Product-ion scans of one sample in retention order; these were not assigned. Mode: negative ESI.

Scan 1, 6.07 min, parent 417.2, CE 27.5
<pre>
325.2[422]
343.2[1000]
</pre>

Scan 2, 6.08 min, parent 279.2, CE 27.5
<pre>
259.3[45]
261.2[1000]
262.4[166]
</pre>

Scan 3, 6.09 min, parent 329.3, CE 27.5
<pre>
231.2[79]
285.2[1000]
311.2[107]
</pre>

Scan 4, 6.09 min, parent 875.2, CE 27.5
<pre>
741.7[1000]
742.7[604]
743.8[221]
</pre>

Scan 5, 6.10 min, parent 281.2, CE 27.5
<pre>
153.0[65]
219.0[211]
236.1[94]
237.1[179]
249.0[66]
261.6[80]
262.3[1000]
263.3[745]
264.3[199]
281.1[615]
</pre>

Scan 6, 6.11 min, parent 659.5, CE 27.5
<pre>
281.3[342]
365.2[652]
379.5[221]
404.5[560]
598.8[199]
627.7[1000]
628.6[828]
630.7[552]
641.7[322]
642.7[200]
</pre>

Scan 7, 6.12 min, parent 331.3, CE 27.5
<pre>
313.3[1000]
314.3[162]
</pre>

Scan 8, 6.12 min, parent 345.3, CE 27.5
<pre>
313.2[1000]
314.3[177]
</pre>

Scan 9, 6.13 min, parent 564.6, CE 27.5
<pre>
336.4[347]
338.4[443]
339.4[625]
364.4[994]
365.5[189]
516.5[189]
532.5[434]
533.8[220]
534.6[1000]
535.6[335]
</pre>

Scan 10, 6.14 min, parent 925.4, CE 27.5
<pre>
487.2[82]
663.2[325]
664.4[72]
837.3[1000]
838.2[260]
863.8[42]
903.5[52]
904.2[43]
</pre>

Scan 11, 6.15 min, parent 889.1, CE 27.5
<pre>
581.5[258]
708.4[341]
726.5[497]
740.6[396]
741.6[479]
766.7[382]
767.6[1000]
768.7[260]
811.6[250]
826.5[730]
</pre>

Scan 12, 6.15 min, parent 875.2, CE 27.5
<pre>
741.6[1000]
742.7[536]
743.8[216]
</pre>

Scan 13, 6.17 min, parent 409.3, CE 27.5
<pre>
335.3[1000]
336.3[252]
349.3[51]
352.4[51]
391.3[191]
</pre>

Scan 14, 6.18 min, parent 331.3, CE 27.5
<pre>
313.3[1000]
314.3[162]
</pre>

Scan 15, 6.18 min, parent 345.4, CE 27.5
<pre>
313.2[1000]
314.3[180]
331.3[42]
</pre>

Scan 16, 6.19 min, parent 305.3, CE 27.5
<pre>
207.1[44]
260.2[200]
261.2[1000]
262.3[154]
277.1[80]
285.2[51]
287.2[328]
288.3[99]
303.3[91]
</pre>

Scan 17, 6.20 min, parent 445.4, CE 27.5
<pre>
191.1[98]
295.2[42]
313.2[1000]
314.4[217]
415.3[343]
416.4[102]
427.4[119]
428.4[46]
</pre>

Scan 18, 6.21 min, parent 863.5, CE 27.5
<pre>
540.3[106]
701.6[161]
708.2[50]
715.6[213]
741.6[1000]
742.6[268]
785.5[154]
786.6[51]
800.6[422]
801.6[136]
</pre>

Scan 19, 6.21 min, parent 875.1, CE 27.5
<pre>
741.6[1000]
742.7[524]
743.7[210]
</pre>

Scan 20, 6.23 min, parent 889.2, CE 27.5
<pre>
311.3[183]
564.5[248]
708.5[492]
726.6[488]
740.6[450]
741.6[476]
766.5[237]
767.5[1000]
768.6[417]
826.6[674]
</pre>

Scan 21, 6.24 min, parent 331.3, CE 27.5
<pre>
313.3[1000]
314.3[144]
</pre>

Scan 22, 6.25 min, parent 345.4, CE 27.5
<pre>
313.3[1000]
314.3[231]
331.3[55]
</pre>

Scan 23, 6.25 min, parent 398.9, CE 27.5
<pre>
281.6[129]
292.6[199]
306.4[149]
326.4[97]
327.5[103]
331.3[1000]
351.7[245]
356.4[159]
370.3[184]
381.1[125]
</pre>

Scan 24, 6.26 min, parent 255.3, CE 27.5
<pre>
154.1[12]
210.0[14]
211.1[18]
223.1[11]
224.0[26]
226.0[23]
236.0[23]
237.1[195]
238.1[25]
255.2[1000]
</pre>

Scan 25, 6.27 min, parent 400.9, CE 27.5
<pre>
294.9[877]
295.9[41]
400.9[1000]
</pre>

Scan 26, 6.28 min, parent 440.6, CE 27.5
<pre>
334.9[73]
378.5[133]
400.9[1000]
402.0[43]
</pre>

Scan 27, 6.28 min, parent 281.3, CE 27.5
<pre>
148.9[158]
176.1[160]
216.0[126]
218.9[291]
224.9[86]
236.8[693]
240.0[101]
262.9[1000]
264.5[199]
281.3[633]
</pre>

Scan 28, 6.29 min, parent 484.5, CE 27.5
<pre>
378.9[74]
379.9[44]
400.9[101]
440.8[1000]
441.9[53]
459.0[60]
462.7[40]
472.7[73]
</pre>

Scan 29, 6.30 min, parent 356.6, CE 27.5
<pre>
189.1[43]
295.0[1000]
310.8[154]
312.0[231]
312.8[439]
314.0[68]
337.2[58]
344.0[46]
</pre>

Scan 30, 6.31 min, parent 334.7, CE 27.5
<pre>
294.9[1000]
</pre>

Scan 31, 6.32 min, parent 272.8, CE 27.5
<pre>
228.9[1000]
</pre>

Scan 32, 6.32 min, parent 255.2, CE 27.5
<pre>
135.1[41]
165.1[64]
187.1[37]
194.9[35]
211.2[166]
212.2[61]
236.2[122]
237.1[250]
238.1[84]
255.3[1000]
</pre>

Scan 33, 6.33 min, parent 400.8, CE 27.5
<pre>
294.9[1000]
377.8[56]
400.9[898]
</pre>

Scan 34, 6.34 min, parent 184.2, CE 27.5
<pre>
69.0[348]
88.9[649]
97.0[206]
125.2[84]
139.0[1000]
140.0[172]
141.1[225]
153.1[134]
165.0[809]
166.1[110]
</pre>

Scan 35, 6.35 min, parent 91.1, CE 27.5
<pre>
59.0[48]
70.9[66]
89.0[27]
91.0[1000]
</pre>

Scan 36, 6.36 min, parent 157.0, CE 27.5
<pre>
59.0[10]
101.1[11]
109.1[13]
111.1[6]
112.0[13]
113.0[74]
127.0[8]
127.8[17]
139.0[71]
157.2[1000]
</pre>

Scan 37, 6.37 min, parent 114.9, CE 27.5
<pre>
71.0[77]
97.0[24]
115.0[1000]
</pre>

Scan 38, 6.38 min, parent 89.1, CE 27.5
<pre>
88.1[104]
88.9[1000]
</pre>

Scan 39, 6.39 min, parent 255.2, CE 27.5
<pre>
211.0[40]
236.8[1000]
238.0[76]
246.2[50]
254.9[263]
</pre>

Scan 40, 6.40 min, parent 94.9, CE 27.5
<pre>
93.9[78]
94.9[1000]
</pre>

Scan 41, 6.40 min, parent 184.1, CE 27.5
<pre>
69.0[187]
88.9[710]
93.1[170]
108.8[198]
123.2[172]
139.0[1000]
140.1[279]
141.1[165]
155.0[194]
164.9[522]
</pre>

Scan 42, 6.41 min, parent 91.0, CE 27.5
<pre>
59.0[45]
70.9[73]
88.9[35]
91.0[1000]
</pre>

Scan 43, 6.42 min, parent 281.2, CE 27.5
<pre>
175.1[76]
236.9[228]
250.9[75]
258.9[87]
261.8[71]
262.9[1000]
264.0[282]
264.6[90]
272.0[480]
273.1[165]
</pre>

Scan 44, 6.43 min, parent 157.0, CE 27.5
<pre>
99.0[6]
111.2[12]
112.1[9]
113.0[76]
114.1[13]
120.0[8]
129.1[7]
138.1[6]
139.1[47]
157.0[1000]
</pre>

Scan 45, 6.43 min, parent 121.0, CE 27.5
<pre>
76.9[23]
93.0[12]
120.9[1000]
</pre>

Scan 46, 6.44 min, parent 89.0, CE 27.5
<pre>
88.0[41]
89.0[1000]
</pre>

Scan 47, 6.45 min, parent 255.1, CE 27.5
<pre>
211.0[43]
235.9[183]
237.0[1000]
237.9[70]
245.9[78]
255.2[259]
</pre>

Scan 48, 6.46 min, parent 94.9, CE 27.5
<pre>
94.9[1000]
</pre>

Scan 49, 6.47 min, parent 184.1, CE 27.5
<pre>
57.2[161]
89.0[1000]
101.1[188]
121.1[231]
125.2[321]
139.0[701]
141.1[326]
164.9[771]
166.0[243]
167.2[300]
</pre>

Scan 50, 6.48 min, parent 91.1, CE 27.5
<pre>
58.9[44]
71.0[78]
88.9[36]
91.0[1000]
</pre>

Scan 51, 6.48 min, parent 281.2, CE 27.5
<pre>
164.8[141]
236.8[618]
259.8[305]
261.8[625]
262.9[866]
263.7[213]
270.9[174]
271.9[1000]
273.0[248]
281.1[923]
</pre>

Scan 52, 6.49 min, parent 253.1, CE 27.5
<pre>
208.8[43]
230.9[51]
233.8[103]
234.9[1000]
243.8[41]
244.4[43]
253.1[135]
</pre>

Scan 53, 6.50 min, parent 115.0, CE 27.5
<pre>
59.0[7]
71.0[15]
86.1[7]
97.0[14]
115.0[1000]
</pre>

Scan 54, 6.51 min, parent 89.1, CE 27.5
<pre>
61.0[1]
71.0[1]
88.9[1000]
</pre>

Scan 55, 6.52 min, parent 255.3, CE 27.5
<pre>
236.1[53]
236.9[1000]
238.0[55]
255.1[207]
</pre>

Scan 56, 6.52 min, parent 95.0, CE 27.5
<pre>
93.8[44]
94.9[1000]
</pre>

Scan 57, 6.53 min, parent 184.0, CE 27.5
<pre>
88.9[1000]
97.0[126]
101.1[129]
120.9[259]
122.9[155]
124.9[214]
139.0[803]
139.9[250]
153.5[194]
165.0[723]
</pre>

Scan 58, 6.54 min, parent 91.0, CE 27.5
<pre>
58.8[52]
71.0[69]
89.0[38]
90.9[1000]
</pre>

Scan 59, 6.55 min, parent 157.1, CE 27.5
<pre>
95.1[8]
111.1[13]
112.1[10]
113.0[74]
128.0[11]
139.1[75]
157.0[1000]
</pre>

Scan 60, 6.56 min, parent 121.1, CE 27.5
<pre>
77.1[30]
101.0[5]
120.9[1000]
</pre>

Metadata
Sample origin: Rattus norvegicus
Instrument: Thermo Q Exactive Orbitrap
Preparation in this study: Brain hemisphere flash frozen in liquid nitrogen; reversed phase ACE Excel 2 C18-PFP column (100 x 2.1 mm, 2 um); Thermo Q Exactive Orbitrap, positive and negative modes.
Run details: material: brain tissue; method: negative mode, reversed phase C18-PFP; chromatography: Reversed phase; ACE Excel 2 C18-PFP (100 x 2.1mm, 2um)
Study: Cocaine administration and withdrawal
